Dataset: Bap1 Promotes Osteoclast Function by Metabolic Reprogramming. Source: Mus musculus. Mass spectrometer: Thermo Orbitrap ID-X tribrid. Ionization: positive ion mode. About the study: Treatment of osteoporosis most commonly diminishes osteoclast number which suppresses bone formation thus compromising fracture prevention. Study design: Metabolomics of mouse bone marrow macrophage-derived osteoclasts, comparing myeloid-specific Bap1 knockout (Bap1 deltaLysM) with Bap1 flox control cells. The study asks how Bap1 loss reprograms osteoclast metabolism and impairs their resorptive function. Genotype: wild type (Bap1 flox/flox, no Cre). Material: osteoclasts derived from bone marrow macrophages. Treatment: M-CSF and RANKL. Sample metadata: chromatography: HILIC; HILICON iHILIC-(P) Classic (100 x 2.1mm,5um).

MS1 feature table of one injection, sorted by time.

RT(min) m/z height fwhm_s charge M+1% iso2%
5.26 231.098 5.5e4 17 - - -
5.26 779.394 5.4e4 9 3 107 -
5.26 638.339 5.1e4 9 - - -
5.26 584.802 4.7e4 11 - - -
5.26 342.166 4.7e4 19 - - -
5.26 272.172 4.3e4 24 - - -
5.26 535.266 3.6e4 9 - - -
5.26 304.187 3.6e4 12 - - -
5.26 456.233 3.5e4 9 - - -
5.26 132.066 3.4e4 14 - - -
5.26 586.790 3.1e4 7 - - -
5.26 332.193 3.0e4 14 - - -
5.26 638.004 2.6e4 11 - - -
5.26 196.073 2.6e4 7 - - -
5.26 234.077 2.6e4 26 - - -
5.26 87.044 2.4e4 14 - - -
5.26 416.287 2.3e4 17 - - -
5.26 478.266 2.0e4 11 - - -
5.26 638.672 2.0e4 7 - - -
5.26 432.237 1.6e4 21 - - -
5.26 561.336 1.4e4 11 - - -
5.26 217.155 1.4e4 12 - - -
5.29 403.212 1.0e5 11 - - -
5.29 524.272 7.7e4 11 1 37 -
5.29 935.272 5.3e4 11 - - -
5.29 494.261 4.9e4 9 1 30 -
5.29 470.309 4.8e4 11 - - -
5.29 260.161 4.3e4 11 - - -
5.29 325.703 4.0e4 18 - - -
5.29 630.357 3.2e4 7 - - -
5.29 307.685 3.0e4 16 - - -
5.29 400.244 2.8e4 12 - - -
5.29 172.116 2.0e4 75 - - -
5.32 385.256 1.9e5 12 1 16 -
5.32 414.271 9.1e4 12 - - -
5.32 236.059 8.7e4 11 - - -
5.32 559.303 7.7e4 17 2 59 -
5.32 415.243 7.4e4 11 2 43 -
5.32 573.785 7.3e4 9 2 49 -
5.32 444.282 5.3e4 12 - - -
5.32 302.136 5.1e4 12 - - -
5.32 650.293 4.6e4 7 - - -
5.32 468.293 3.9e4 11 - - -
5.32 440.743 2.9e4 7 - - -
5.32 347.689 2.9e4 9 - - -
5.32 894.385 2.8e4 9 - - -
5.32 255.218 2.8e4 14 - - -
5.32 369.213 2.3e4 9 - - -
5.32 454.302 2.3e4 18 - - -
5.32 485.308 2.3e4 9 - - -
5.32 363.689 2.2e4 11 - - -
5.32 364.117 2.2e4 9 - - -
5.32 514.299 2.1e4 17 - - -
5.32 473.308 2.0e4 12 - - -
5.32 402.235 2.0e4 7 - - -
5.32 513.801 1.9e4 11 - - -
5.32 248.032 1.8e4 23 - - -
5.32 360.237 1.7e4 9 - - -
5.32 174.077 1.5e4 36 - - -
5.35 418.266 2.0e5 11 1 19 -
5.35 634.330 1.1e5 9 2 71 -
5.35 430.277 9.0e4 11 - - -
5.35 333.086 7.8e4 7 - - -
5.35 229.118 6.9e4 36 - - -
5.35 179.129 6.7e4 7 - - -
5.35 244.166 5.3e4 9 - - -
5.35 511.288 5.3e4 9 - - -
5.35 555.289 5.0e4 9 - - -
5.35 589.794 4.3e4 16 2 61 -
5.35 126.066 4.3e4 9 - - -
5.35 600.372 2.5e4 9 - - -
5.35 369.225 2.4e4 21 - - -
5.35 341.206 2.2e4 7 - - -
5.35 428.250 2.2e4 7 - - -
5.35 482.309 1.9e4 12 - - -
5.35 147.113 1.5e4 7 - - -
5.35 101.060 1.5e4 11 - - -
5.35 338.711 1.5e4 11 - - -
5.35 222.149 1.2e4 9 - - -
5.38 701.394 9.1e4 9 1 27 -
5.38 241.658 7.9e4 16 - - -
5.38 409.219 7.6e4 11 - - -
5.38 645.394 7.0e4 12 - - -
5.38 385.220 6.8e4 10 - - -
5.38 622.336 5.2e4 7 - - -
5.38 613.817 4.4e4 10 - - -
5.38 584.304 3.9e4 7 - - -
5.38 447.237 3.2e4 16 - - -
5.38 148.097 2.6e4 11 - - -
5.38 261.661 2.4e4 24 - - -
5.38 97.076 2.4e4 31 - - -
5.38 486.267 1.8e4 14 - - -
5.41 657.854 7.9e4 10 2 100 -
5.41 488.044 6.0e4 7 - - -
5.41 351.201 4.4e4 24 - - -
5.41 446.261 3.6e4 12 - - -
5.41 357.213 3.4e4 21 - - -
5.41 111.066 2.7e4 26 - - -
5.41 286.140 2.6e4 16 - - -
5.41 227.655 2.6e4 14 - - -
5.44 381.213 1.4e5 12 - - -
5.44 501.303 1.4e5 16 1 27 -
5.44 364.719 4.4e4 10 - - -
5.44 727.026 3.5e4 10 3 94 -
5.44 126.015 3.0e4 7 - - -
5.44 476.283 2.0e4 14 - - -
5.44 126.010 1.9e4 7 - - -
5.44 248.155 1.6e4 14 - - -
5.44 86.060 1.5e4 14 - - -
5.47 175.108 1.8e5 10 - - -
5.47 578.305 1.1e5 10 - - -
5.47 117.066 1.1e5 12 - - -
5.47 173.479 9.6e4 21 - - -
5.47 170.058 6.9e4 15 - - -
5.47 252.036 6.8e4 14 - - -
5.47 126.027 5.4e4 17 - - -
5.47 773.077 4.3e4 14 - - -
5.47 720.363 2.9e4 14 - - -
5.47 393.078 2.3e4 7 - - -
5.47 316.150 2.2e4 17 - - -
5.47 126.034 2.0e4 12 - - -
5.50 475.288 1.9e5 9 1 22 -
5.50 688.588 1.3e5 9 1 51 -
5.50 768.122 1.1e5 9 - - -
5.50 697.101 9.7e4 9 - - -
5.50 698.100 9.4e4 7 - - -
5.50 143.049 9.2e4 12 - - -
5.50 523.048 7.5e4 15 - - -
5.50 478.290 5.9e4 10 - - -
5.50 822.116 5.0e4 9 - - -
5.50 689.089 5.0e4 7 2 136 -
5.50 643.108 4.7e4 10 - - -
5.50 520.088 4.7e4 10 - - -
5.50 69.565 3.7e4 9 - - -
5.50 134.081 3.7e4 21 - - -
5.50 885.622 3.5e4 7 - - -
5.50 498.935 3.4e4 7 - - -
5.50 419.225 2.9e4 15 - - -
5.50 216.124 2.9e4 10 - - -
5.50 276.192 2.5e4 9 - - -
5.50 112.076 2.1e4 14 - - -
5.50 108.013 2.1e4 9 - - -
5.50 306.160 2.0e4 10 - - -
5.53 126.025 1.7e5 19 1 11 91
5.53 127.019 1.1e5 14 - - -
5.53 290.128 9.3e4 9 - - -
5.53 893.137 7.3e4 9 - - -
5.53 630.073 5.8e4 10 - - -
5.53 262.122 5.8e4 12 - - -
5.53 813.603 5.7e4 9 1 70 -
5.53 234.650 5.6e4 12 - - -
5.53 823.115 5.4e4 7 - - -
5.53 120.067 4.8e4 15 - - -
5.53 759.609 4.8e4 10 2 65 -
5.53 357.225 4.4e4 10 - - -
5.53 213.135 4.1e4 19 - - -
5.53 505.058 4.1e4 10 - - -
5.53 697.602 4.0e4 7 - - -
5.53 126.029 3.4e4 14 - - -
5.53 69.564 3.3e4 9 - - -
5.53 397.256 3.3e4 9 - - -
5.53 298.679 2.6e4 15 - - -
5.53 126.032 2.4e4 12 - - -
5.53 436.230 2.1e4 12 - - -
5.53 273.019 2.1e4 10 - - -
5.53 195.123 1.8e4 26 - - -
5.53 110.060 1.3e4 14 - - -
5.56 504.285 2.0e5 9 2 41 -
5.56 620.124 2.0e5 9 - - -
5.56 745.139 1.3e5 9 - - -
5.56 398.033 6.7e4 17 - - -
5.56 387.089 5.8e4 9 - - -
5.56 402.235 3.7e4 10 - - -
5.56 294.181 3.6e4 10 - - -
5.56 368.691 3.6e4 9 - - -
5.56 648.062 3.5e4 12 - - -
5.56 120.068 3.5e4 7 - - -
5.56 490.262 3.3e4 9 - - -
5.56 130.109 2.9e4 38 - - -
5.56 598.331 2.7e4 10 - - -
5.56 285.174 2.6e4 28 - - -
5.56 657.358 2.6e4 7 - - -
5.56 152.082 2.2e4 38 - - -
5.56 126.013 2.0e4 14 - - -
5.56 126.055 1.2e4 31 - - -
5.58 245.080 1.6e5 9 - - -
5.58 322.187 7.1e4 12 - - -
5.58 306.690 6.4e4 10 - - -
5.58 442.277 6.3e4 14 - - -
5.58 497.105 5.5e4 7 - - -
5.58 747.136 3.8e4 7 - - -
5.58 248.653 3.2e4 24 - - -
5.58 572.320 3.0e4 9 - - -
5.58 515.319 2.5e4 35 - - -
5.58 390.108 2.4e4 10 - - -
5.58 121.966 2.0e4 35 - - -
5.58 774.078 1.3e4 14 - - -
5.61 214.130 1.8e5 10 - - -
5.61 616.330 1.7e5 9 1 27 -
5.61 428.262 1.6e5 10 1 18 -
